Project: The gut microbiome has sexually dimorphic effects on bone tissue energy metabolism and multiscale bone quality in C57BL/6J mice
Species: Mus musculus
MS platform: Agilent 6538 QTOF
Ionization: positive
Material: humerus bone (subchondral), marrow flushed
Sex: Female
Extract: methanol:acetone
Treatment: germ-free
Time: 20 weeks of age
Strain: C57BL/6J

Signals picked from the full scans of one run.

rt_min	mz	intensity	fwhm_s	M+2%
2.30	104.374	7.7e3	12	-
2.32	104.300	1.1e4	18	-
2.32	139.100	7.4e3	30	-
2.35	137.106	2.7e4	104	-
2.35	160.127	1.8e4	87	-
2.35	351.180	1.7e4	15	-
2.35	372.252	1.7e4	16	-
2.35	106.108	1.3e4	140	-
2.35	495.231	1.0e4	20	-
2.35	184.089	8.8e3	34	-
2.37	104.246	1.6e4	54	-
2.37	104.257	1.5e4	79	-
2.37	212.140	1.4e4	95	-
2.37	947.578	8.5e3	35	-
2.37	200.950	8.4e3	20	-
2.39	485.282	2.4e4	14	-
2.39	101.058	7.4e3	26	-
2.39	272.178	6.5e3	5	-
2.41	478.275	1.3e5	15	-
2.41	120.097	8.3e4	83	-
2.41	933.562	4.4e4	33	16
2.41	949.537	3.7e4	11	24
2.41	476.292	2.0e4	14	-
2.41	192.121	9.3e3	30	-
2.44	486.264	4.5e4	10	-
2.44	475.799	2.0e4	11	-
2.46	243.936	2.9e4	35	-
2.46	454.276	1.7e4	29	-
2.48	349.176	5.9e5	16	-
2.48	350.184	9.0e4	18	-
2.48	175.150	1.3e4	56	-
2.48	226.152	1.1e4	99	-
2.50	365.153	1.8e5	14	9
2.50	327.197	2.1e4	16	-
2.50	344.222	1.4e4	15	-
2.50	259.909	1.3e4	40	-
2.53	123.088	7.4e5	37	-
2.53	107.965	3.4e4	34	-
2.55	123.939	1.8e4	35	-
2.55	539.262	7.6e3	14	-
2.57	118.120	2.1e4	139	-
2.57	121.102	7.5e3	109	-
2.57	262.196	6.4e3	10	-
2.59	393.206	4.2e5	16	3
2.59	507.300	1.6e4	12	-
2.59	515.282	1.4e4	11	-
2.59	104.268	1.4e4	29	-
2.62	500.290	5.9e4	33	-
2.62	508.280	5.6e4	16	-
2.62	497.812	2.2e4	11	-
2.62	104.282	1.2e4	12	-
2.62	505.797	8.6e3	11	-
2.62	389.250	6.9e3	11	-
2.64	508.774	3.3e4	10	-
2.64	516.261	1.9e4	10	-
2.64	993.566	1.9e4	12	-
2.64	104.360	9.1e3	12	-
2.66	104.229	1.6e4	20	-
2.69	388.249	3.7e4	15	-
2.69	371.219	1.8e4	15	-
2.69	416.278	1.5e4	15	-
2.69	393.288	1.5e4	12	-
2.69	484.279	1.4e4	8	-
2.69	104.300	1.1e4	12	-
2.69	202.987	1.0e4	20	-
2.69	104.349	8.7e3	10	-
2.71	409.178	4.7e5	14	10
2.73	181.007	2.3e4	22	-
2.73	132.075	1.0e4	46	-
2.73	176.035	9.5e3	12	-
2.75	152.115	1.4e4	101	-
2.78	537.293	1.5e4	14	-
2.80	196.982	1.4e4	20	-
2.80	529.310	1.0e4	34	-
2.80	218.962	9.3e3	20	-
2.80	545.287	8.2e3	8	-
2.80	212.951	7.0e3	10	-
2.82	137.041	5.7e4	22	-
2.82	140.103	1.5e4	15	-
2.82	166.128	1.2e4	87	-
2.82	159.025	8.6e3	18	-
2.84	124.082	8.1e5	12	-
2.84	530.287	5.7e4	11	-
2.84	432.274	3.5e4	14	-
2.84	522.300	3.0e4	30	-
2.84	538.277	2.8e4	14	-
2.84	139.910	1.7e4	44	-
2.84	519.823	1.0e4	27	-
2.84	456.205	9.8e3	11	-
2.84	527.815	9.0e3	11	-
2.84	415.250	8.5e3	11	-
2.84	319.132	7.6e3	19	-
2.84	1037.588	7.0e3	19	-
2.89	138.097	9.8e4	106	-
2.89	506.290	1.8e4	23	-
2.89	498.301	1.3e4	15	-
2.89	514.272	7.6e3	12	-
2.91	453.201	4.8e5	15	10
2.91	437.227	3.6e5	15	4
2.91	460.307	1.6e4	14	-
2.91	134.093	1.4e4	116	-
2.91	433.280	7.1e3	11	-
2.94	139.117	6.3e3	48	-
2.96	125.087	6.5e4	101	-
2.96	104.388	7.4e3	10	-
3.00	559.312	1.3e4	18	-
3.03	551.322	8.3e3	38	-
3.05	508.272	1.9e4	11	-
3.05	560.292	1.9e4	16	-
3.05	500.788	9.3e3	12	-
3.05	561.288	8.6e3	10	-
3.07	552.302	3.2e4	23	-
3.07	544.313	2.0e4	45	-
3.07	371.159	1.3e4	10	-
3.07	553.300	9.8e3	12	-
3.07	106.112	9.1e3	12	-
3.07	549.241	7.4e3	11	-
3.07	357.143	6.9e3	5	-
3.07	104.410	6.4e3	11	-
3.09	379.127	6.8e3	15	-
3.12	476.299	2.2e4	14	-
3.12	528.302	2.1e4	22	-
3.12	244.072	1.4e4	22	-
3.12	520.315	1.3e4	18	-
3.12	536.286	1.2e4	12	-
3.12	336.064	6.6e3	15	-
3.14	497.230	4.3e5	14	10
3.14	481.253	2.7e5	14	5
3.14	363.155	1.6e4	22	-
3.16	205.063	5.4e4	22	-
3.16	227.048	2.8e4	20	-
3.16	504.328	1.5e4	14	-
3.16	379.134	7.5e3	11	-
3.19	108.077	3.1e4	119	-
3.21	104.282	9.9e3	20	-
3.21	243.019	8.3e3	27	-
3.23	581.321	8.5e3	40	-
3.23	537.221	6.5e3	11	-
3.25	521.252	6.3e3	10	-
3.28	120.101	5.1e4	11	-
3.28	104.246	1.0e4	25	-
3.30	407.182	1.7e4	19	-
3.32	527.288	1.1e4	12	-
3.34	550.318	1.8e4	20	-
3.34	542.327	1.5e4	12	-
3.34	558.301	1.3e4	19	-
3.34	520.323	1.2e4	14	-
3.37	548.353	1.6e4	15	-
3.37	423.154	1.2e4	20	-
3.37	593.263	9.3e3	11	-
3.39	541.251	3.1e5	10	12
3.39	525.277	2.0e5	12	-
3.41	553.300	7.1e3	10	-
3.43	581.245	1.1e4	12	-
3.43	544.816	1.0e4	33	-
3.43	564.341	7.1e3	5	-
3.46	603.335	6.6e3	16	-
3.50	451.205	1.2e4	15	-
3.50	106.948	1.1e4	57	-
3.50	565.275	8.9e3	11	-
3.53	467.182	9.6e3	18	-
3.55	103.952	1.4e5	138	-
3.55	446.879	8.1e3	33	-
3.55	378.897	7.2e3	31	-
3.57	572.325	1.9e4	18	-
3.57	564.349	1.4e4	12	-
3.57	580.315	1.4e4	18	-
3.59	242.922	3.3e4	48	-
3.59	637.295	8.6e3	11	-
3.59	174.934	7.8e3	44	-
3.62	585.277	2.3e5	12	12
3.62	569.309	1.4e5	12	7
3.62	105.951	6.5e4	138	-
3.62	574.315	2.6e4	29	-
3.62	582.302	1.6e4	30	-
3.62	566.325	1.6e4	27	-
3.62	592.383	1.2e4	12	-
3.62	216.923	8.9e3	18	-
3.62	653.267	6.9e3	8	-
3.64	131.959	6.4e3	18	-
3.66	258.896	1.6e4	35	-
3.66	137.110	1.5e4	49	-
3.66	586.346	8.7e3	5	-
3.66	462.855	6.8e3	27	-
3.68	625.272	1.6e4	11	-
3.68	597.328	6.6e3	14	-
3.71	609.304	9.5e3	11	-
3.73	102.127	1.7e5	83	-
3.73	216.918	1.2e4	19	-
3.75	232.891	1.7e4	22	-
3.78	234.891	7.0e3	16	-
3.80	594.340	1.2e4	16	-
3.80	588.343	1.0e4	22	-
3.80	602.328	8.8e3	16	-
3.82	282.043	3.5e4	31	-
3.82	114.891	3.3e4	18	-
3.82	266.068	3.0e4	54	-
3.82	596.325	2.1e4	18	-
3.82	604.318	1.5e4	18	-
3.82	272.178	7.8e3	10	-
3.84	112.895	6.4e4	20	-
3.87	613.328	7.3e4	12	9
3.87	104.250	1.3e4	23	-
3.87	264.839	9.7e3	19	-
3.87	608.377	6.6e3	11	-
3.89	629.305	1.5e5	11	14
3.89	248.866	1.3e4	20	-
3.89	104.275	1.3e4	19	-
3.89	636.409	6.9e3	11	-
3.91	104.282	1.1e4	14	-
3.91	104.289	1.1e4	12	-
3.93	148.110	1.5e4	123	-
3.93	104.364	7.8e3	11	-
3.96	104.346	8.2e3	11	-
3.96	653.330	7.3e3	10	-
3.98	669.302	2.0e4	12	-
3.98	327.984	6.6e3	7	-
4.00	150.123	2.7e4	116	-
4.00	626.324	1.7e4	18	-
4.00	618.343	1.5e4	15	-
4.00	316.206	9.9e3	11	-
4.03	136.110	7.5e4	99	-
4.03	121.086	1.2e4	86	-
4.03	624.341	1.2e4	14	-
4.03	616.355	1.1e4	14	-
4.07	169.983	5.4e4	12	-
4.09	201.928	5.8e4	12	-
4.09	185.958	5.5e4	12	-
4.09	321.928	1.2e4	11	-
4.09	348.923	1.0e4	8	-
4.09	148.000	7.7e3	8	-
4.09	187.955	7.4e3	10	-
4.12	673.330	1.3e5	11	15
4.12	657.354	3.3e4	10	-
4.12	337.902	1.2e4	12	-
4.12	203.929	1.0e4	10	-
4.12	332.953	1.0e4	10	-
4.12	652.397	7.7e3	7	-
4.12	305.957	6.7e3	10	-
4.14	122.095	3.6e5	98	-
4.14	680.433	1.0e4	10	-
4.14	104.371	8.5e3	11	-
4.16	112.046	5.9e4	34	-
4.16	122.923	2.5e4	61	-
4.16	167.152	1.6e4	42	-
4.16	107.070	6.8e3	87	-
4.18	162.123	1.8e4	129	-
4.18	274.870	7.7e3	23	-
4.21	104.104	4.7e6	139	-
4.21	206.170	1.1e5	7	-
4.21	648.343	1.7e4	14	-
4.21	200.064	1.0e4	5	-
4.21	640.354	9.8e3	14	-
4.21	104.481	6.8e3	15	-
4.23	250.196	1.4e5	7	-
4.23	100.109	9.7e4	54	-
4.23	192.010	7.3e4	7	-
4.23	176.035	5.6e4	7	-
4.23	192.121	4.7e4	11	-
4.23	162.109	4.1e4	7	-
4.23	222.164	3.8e4	7	-
4.23	207.982	3.1e4	8	-
4.23	713.326	2.5e4	11	-
4.23	316.206	2.5e4	7	-
4.23	232.149	2.2e4	7	-
4.23	139.121	1.0e4	50	-
4.23	327.984	8.4e3	5	-
4.25	132.075	2.5e5	7	-
4.25	294.221	8.0e4	5	-
4.25	132.099	8.0e4	10	-
4.25	176.062	4.0e4	7	-
4.25	192.034	3.0e4	8	-
4.25	338.247	2.9e4	7	-
4.25	208.007	2.0e4	8	-
4.25	376.201	1.9e4	4	-
4.25	160.127	1.7e4	41	-
4.25	267.193	1.4e4	5	-
4.25	646.352	9.9e3	11	-
4.25	328.009	8.9e3	10	-
4.25	413.070	8.6e3	5	-
4.25	116.102	7.0e3	12	-
4.27	332.198	1.1e5	10	-
4.27	266.193	9.5e4	7	-
4.27	288.174	8.5e4	7	-
4.27	310.218	7.9e4	8	-
4.27	348.169	7.3e4	10	9
4.27	304.147	4.4e4	7	-
4.27	188.065	3.7e4	8	-
4.27	146.056	8.6e3	5	-
4.27	326.210	8.0e3	5	-
4.30	176.159	2.2e4	7	-
4.30	205.153	1.9e4	11	-
4.30	304.165	1.5e4	8	-
4.32	392.199	4.4e4	10	-
4.32	354.244	3.0e4	12	-
4.32	205.148	1.8e4	11	-
4.32	210.043	1.2e4	15	-
4.32	226.022	1.1e4	8	-
4.32	242.012	1.1e4	11	-
4.32	670.356	1.0e4	16	-
4.32	162.047	8.2e3	8	-
4.34	436.224	1.5e4	12	-
4.34	226.037	1.3e4	14	-
4.34	398.270	1.1e4	15	-
4.37	717.353	7.5e4	11	17
4.37	724.459	8.9e3	10	-
4.37	370.175	7.7e3	5	-
4.39	701.385	4.0e4	10	-
4.39	362.189	2.2e4	11	-
4.39	662.366	1.1e4	12	-
4.39	696.429	1.0e4	10	-
4.39	348.923	7.6e3	12	-
4.41	185.958	5.0e4	20	-
4.41	126.019	2.9e4	19	-
4.41	148.000	2.0e4	15	-
4.41	332.953	1.6e4	15	-
4.41	316.980	1.4e4	18	-
4.41	420.247	9.7e3	27	-
4.41	479.950	8.3e3	12	-
4.41	660.380	7.7e3	10	-
4.43	169.983	8.5e4	25	-
4.43	757.353	1.5e4	10	-
4.43	463.970	7.0e3	14	-
4.46	741.378	1.2e4	11	-
4.48	114.062	7.4e3	5	-
4.50	170.028	3.8e4	10	-
4.50	154.056	3.6e4	7	-
4.50	136.045	3.1e4	10	-
4.52	453.157	6.8e3	35	-
4.57	120.078	2.4e5	23	-
4.57	103.053	4.6e4	10	-
4.57	166.083	1.8e4	22	-
4.57	119.048	1.6e4	12	-
4.57	210.048	1.5e4	11	-
4.57	107.045	1.4e4	22	-
4.57	229.149	9.9e3	34	-
4.57	118.082	8.0e3	22	-
4.57	684.376	8.0e3	10	-
4.57	131.046	6.9e3	10	-
4.57	453.164	6.8e3	29	-
4.59	136.074	7.1e4	22	-
4.59	123.042	3.5e4	23	-
4.59	165.050	3.4e4	11	-
4.59	226.043	2.2e4	10	-
4.59	182.075	1.5e4	22	-
4.59	376.187	1.1e4	14	-
4.59	147.041	9.4e3	10	-
4.59	676.393	8.3e3	12	-
4.59	105.043	6.7e3	22	-
4.62	745.408	4.1e4	10	-
4.62	761.388	2.3e4	8	-
4.62	392.186	1.6e4	8	-
4.62	585.369	9.8e3	7	-
4.64	384.196	4.8e4	10	-
4.64	137.106	1.3e4	132	-
4.66	387.277	5.0e4	11	-
4.66	365.293	2.7e4	8	-
4.66	112.895	1.3e4	54	-
4.68	124.148	2.2e4	8	-
4.68	485.351	1.7e4	10	-
4.68	785.402	9.9e3	8	-
4.68	174.143	9.0e3	12	-
4.68	134.016	6.7e3	10	-
4.71	404.198	9.2e3	8	-
4.71	173.199	7.2e3	10	-
4.71	128.140	6.8e3	56	-
4.73	464.278	7.3e3	12	-
4.77	724.516	8.2e3	10	-
4.77	748.516	7.5e3	10	-
4.77	698.404	6.9e3	12	-
4.80	792.543	2.1e4	7	23
4.80	790.527	1.1e4	8	-
4.80	814.527	7.5e3	12	-
4.80	788.514	6.6e3	8	-
4.82	214.003	1.7e4	27	-
4.82	768.544	1.3e4	8	-
4.82	229.976	6.8e3	19	-
4.82	788.505	6.7e3	14	-
4.82	766.531	6.6e3	11	-
4.84	764.510	9.6e3	10	-
4.87	406.214	6.6e4	10	-
4.87	789.433	2.6e4	10	12
4.87	414.195	1.5e4	7	-
4.87	139.104	9.3e3	11	-
4.87	805.411	8.7e3	10	-
4.91	179.997	9.2e3	15	-
4.91	426.207	8.7e3	8	-
4.93	164.024	2.7e4	12	-
4.93	166.128	8.5e3	101	-
4.93	102.053	8.3e3	19	-
4.93	192.020	7.3e3	22	-
4.98	152.115	1.4e4	91	-
5.02	138.097	1.2e5	35	-
5.05	124.082	1.5e6	35	-
5.09	150.012	7.7e3	26	-
5.11	428.227	4.3e4	10	-
5.11	833.464	2.1e4	10	-
5.11	436.209	8.2e3	10	-
5.11	849.434	8.0e3	8	-
5.18	116.069	5.2e4	12	-
